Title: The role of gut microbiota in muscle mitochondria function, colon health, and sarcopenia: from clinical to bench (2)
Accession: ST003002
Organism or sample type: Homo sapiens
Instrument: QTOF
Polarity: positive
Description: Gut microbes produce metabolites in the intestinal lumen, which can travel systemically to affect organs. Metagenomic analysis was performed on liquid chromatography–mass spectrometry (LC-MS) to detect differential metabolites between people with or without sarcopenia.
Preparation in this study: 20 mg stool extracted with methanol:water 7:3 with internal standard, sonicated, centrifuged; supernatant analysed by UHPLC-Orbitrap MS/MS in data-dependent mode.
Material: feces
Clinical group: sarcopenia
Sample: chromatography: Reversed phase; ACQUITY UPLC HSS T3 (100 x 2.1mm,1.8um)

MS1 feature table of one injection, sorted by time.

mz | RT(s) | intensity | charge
581.274 | 542 | 1.1e3 | 1
611.284 | 542 | 3.5e2 | -
419.276 | 543 | 9.6e2 | -
457.281 | 543 | 4.0e2 | -
236.201 | 544 | 7.8e2 | -
597.375 | 544 | 7.5e2 | -
452.321 | 544 | 5.6e2 | -
379.283 | 544 | 4.9e2 | -
437.305 | 544 | 4.3e2 | -
468.308 | 544 | 3.9e2 | -
313.235 | 544 | 3.5e2 | -
293.209 | 544 | 1.1e3 | -
479.276 | 544 | 6.6e2 | -
315.191 | 544 | 6.2e2 | -
253.215 | 544 | 5.7e2 | -
439.287 | 545 | 6.0e2 | -
158.964 | 545 | 2.9e2 | -
320.228 | 545 | 2.6e2 | -
342.207 | 546 | 9.1e2 | -
495.307 | 546 | 6.7e2 | -
429.261 | 546 | 3.7e2 | -
571.279 | 547 | 7.1e2 | -
425.372 | 548 | 4.5e2 | -
513.317 | 548 | 3.6e2 | -
473.324 | 548 | 3.5e2 | -
454.141 | 548 | 7.1e2 | -
344.108 | 548 | 6.3e2 | -
432.160 | 548 | 4.9e2 | -
526.430 | 549 | 2.7e2 | -
158.964 | 550 | 3.0e2 | -
455.315 | 551 | 3.3e2 | -
482.405 | 551 | 2.6e2 | -
329.245 | 551 | 7.3e2 | -
81.070 | 551 | 5.5e2 | -
109.101 | 551 | 4.0e2 | -
389.262 | 551 | 3.3e2 | -
149.133 | 552 | 4.9e2 | -
95.085 | 552 | 4.6e2 | -
121.102 | 552 | 3.7e2 | -
231.211 | 552 | 6.0e2 | -
163.148 | 552 | 3.8e2 | -
405.231 | 553 | 6.8e2 | -
383.279 | 555 | 1.2e3 | -
326.378 | 555 | 5.8e2 | -
423.272 | 555 | 5.1e2 | -
461.362 | 556 | 1.5e3 | 1
503.333 | 556 | 3.5e2 | -
455.315 | 556 | 3.2e2 | -
165.091 | 556 | 8.7e2 | -
321.239 | 556 | 3.4e2 | -
89.060 | 556 | 3.1e2 | -
335.219 | 557 | 3.5e2 | -
459.345 | 557 | 3.3e2 | -
517.335 | 557 | 3.1e2 | -
320.228 | 557 | 3.1e2 | -
356.222 | 558 | 5.5e2 | -
207.158 | 558 | 3.7e2 | -
445.331 | 558 | 3.1e2 | -
317.247 | 558 | 5.4e2 | -
333.203 | 558 | 3.7e2 | -
464.313 | 559 | 1.2e3 | -
486.295 | 559 | 3.9e2 | -
417.261 | 559 | 1.0e3 | -
395.277 | 560 | 4.1e2 | -
482.405 | 560 | 2.9e2 | -
439.284 | 560 | 3.7e2 | -
281.172 | 560 | 2.9e2 | -
529.889 | 561 | 6.0e2 | -
581.275 | 561 | 1.5e3 | 1
453.297 | 561 | 8.6e2 | -
532.336 | 561 | 5.4e2 | -
262.981 | 561 | 2.8e2 | -
452.289 | 562 | 6.9e2 | -
430.307 | 562 | 3.7e2 | -
229.141 | 562 | 3.7e2 | -
475.341 | 564 | 4.9e2 | -
503.333 | 565 | 3.1e2 | -
459.310 | 565 | 1.1e3 | -
104.993 | 565 | 1.0e3 | -
441.299 | 565 | 6.9e2 | -
366.203 | 565 | 6.8e2 | -
417.261 | 566 | 9.9e2 | -
317.247 | 566 | 4.3e2 | -
353.269 | 567 | 1.2e3 | -
375.251 | 567 | 1.1e3 | 1
335.258 | 567 | 6.0e2 | -
80.948 | 567 | 4.8e2 | -
217.195 | 567 | 4.7e2 | -
233.226 | 568 | 3.4e2 | -
570.915 | 568 | 3.3e2 | -
223.169 | 568 | 8.1e2 | -
425.304 | 568 | 4.4e2 | -
331.261 | 568 | 3.5e2 | -
415.248 | 568 | 3.3e2 | -
495.307 | 569 | 3.6e2 | -
502.358 | 570 | 6.0e2 | -
444.355 | 570 | 5.2e2 | -
415.283 | 570 | 4.4e2 | -
426.345 | 570 | 3.6e2 | -
455.314 | 570 | 3.4e2 | -
565.242 | 571 | 5.0e2 | -
455.277 | 571 | 2.9e2 | -
89.060 | 571 | 2.9e2 | -
419.279 | 572 | 3.4e2 | -
217.195 | 573 | 5.3e2 | -
135.118 | 573 | 3.4e2 | -
177.164 | 573 | 7.6e2 | -
95.086 | 573 | 7.5e2 | -
149.133 | 573 | 7.5e2 | -
499.339 | 573 | 5.0e2 | -
191.180 | 573 | 4.3e2 | -
445.331 | 573 | 3.3e2 | -
203.180 | 573 | 2.8e2 | -
163.148 | 574 | 1.1e3 | -
279.159 | 574 | 1.0e3 | -
109.101 | 574 | 7.9e2 | -
441.336 | 574 | 6.7e2 | -
81.070 | 574 | 6.1e2 | -
123.116 | 574 | 3.1e2 | -
301.141 | 574 | 1.0e3 | -
250.216 | 574 | 4.2e2 | -
207.159 | 574 | 3.6e2 | -
441.261 | 575 | 3.5e2 | -
425.305 | 575 | 4.9e2 | -
417.299 | 576 | 5.8e2 | -
465.297 | 576 | 4.3e2 | -
499.374 | 577 | 4.7e2 | -
295.164 | 577 | 4.5e2 | -
395.276 | 577 | 3.6e2 | -
107.967 | 578 | 7.4e2 | -
89.060 | 578 | 2.9e2 | -
309.205 | 578 | 2.5e2 | -
229.141 | 578 | 3.0e2 | -
333.203 | 578 | 2.7e2 | -
526.430 | 579 | 3.3e2 | -
349.273 | 579 | 4.0e2 | -
400.258 | 579 | 3.2e2 | -
399.252 | 579 | 3.2e2 | -
417.336 | 580 | 4.7e2 | -
335.219 | 581 | 2.9e2 | -
459.310 | 582 | 9.2e2 | -
429.300 | 582 | 6.0e2 | -
459.346 | 582 | 1.1e3 | 1
441.299 | 582 | 8.8e2 | -
451.282 | 582 | 5.7e2 | -
371.258 | 583 | 7.9e2 | -
531.364 | 584 | 1.1e3 | 1
505.350 | 584 | 8.1e2 | 1
529.349 | 584 | 5.3e2 | -
471.307 | 584 | 3.8e2 | -
503.334 | 585 | 1.2e3 | 1
359.294 | 585 | 1.1e3 | -
515.321 | 585 | 1.0e3 | -
399.286 | 585 | 1.0e3 | -
264.268 | 585 | 6.7e2 | -
557.380 | 585 | 5.7e2 | -
342.299 | 585 | 5.0e2 | -
562.382 | 585 | 4.2e2 | -
501.318 | 585 | 5.3e2 | -
524.371 | 585 | 4.5e2 | -
429.376 | 586 | 7.1e2 | -
463.341 | 586 | 3.3e2 | -
295.226 | 586 | 3.3e2 | -
513.316 | 586 | 2.7e2 | -
497.323 | 587 | 3.8e2 | -
487.339 | 588 | 7.5e2 | -
140.002 | 588 | 3.4e2 | -
439.321 | 588 | 3.5e2 | -
457.330 | 589 | 9.2e2 | -
158.964 | 589 | 3.7e2 | -
475.341 | 589 | 1.4e3 | 1
165.090 | 589 | 3.8e2 | -
429.320 | 590 | 4.0e2 | -
645.501 | 590 | 4.7e2 | -
483.306 | 591 | 5.9e2 | -
265.252 | 591 | 3.8e2 | -
444.322 | 591 | 1.5e3 | 1
467.311 | 591 | 1.3e3 | 1
443.315 | 591 | 9.0e2 | -
466.305 | 592 | 1.2e3 | -
425.304 | 592 | 1.2e3 | 1
427.320 | 592 | 1.1e3 | -
462.363 | 592 | 2.5e2 | -
553.280 | 592 | 6.7e2 | -
444.354 | 592 | 3.0e2 | -
335.219 | 594 | 2.8e2 | -
457.292 | 595 | 1.5e3 | 1
495.307 | 595 | 7.5e2 | -
455.315 | 595 | 7.2e2 | -
531.365 | 595 | 5.3e2 | -
448.343 | 595 | 4.7e2 | -
505.349 | 595 | 3.2e2 | -
324.290 | 595 | 1.1e3 | 1
417.299 | 595 | 7.9e2 | -
471.311 | 595 | 5.3e2 | -
470.326 | 595 | 5.3e2 | -
473.325 | 595 | 4.5e2 | -
456.319 | 595 | 4.1e2 | -
479.275 | 596 | 6.2e2 | -
165.090 | 596 | 3.8e2 | -
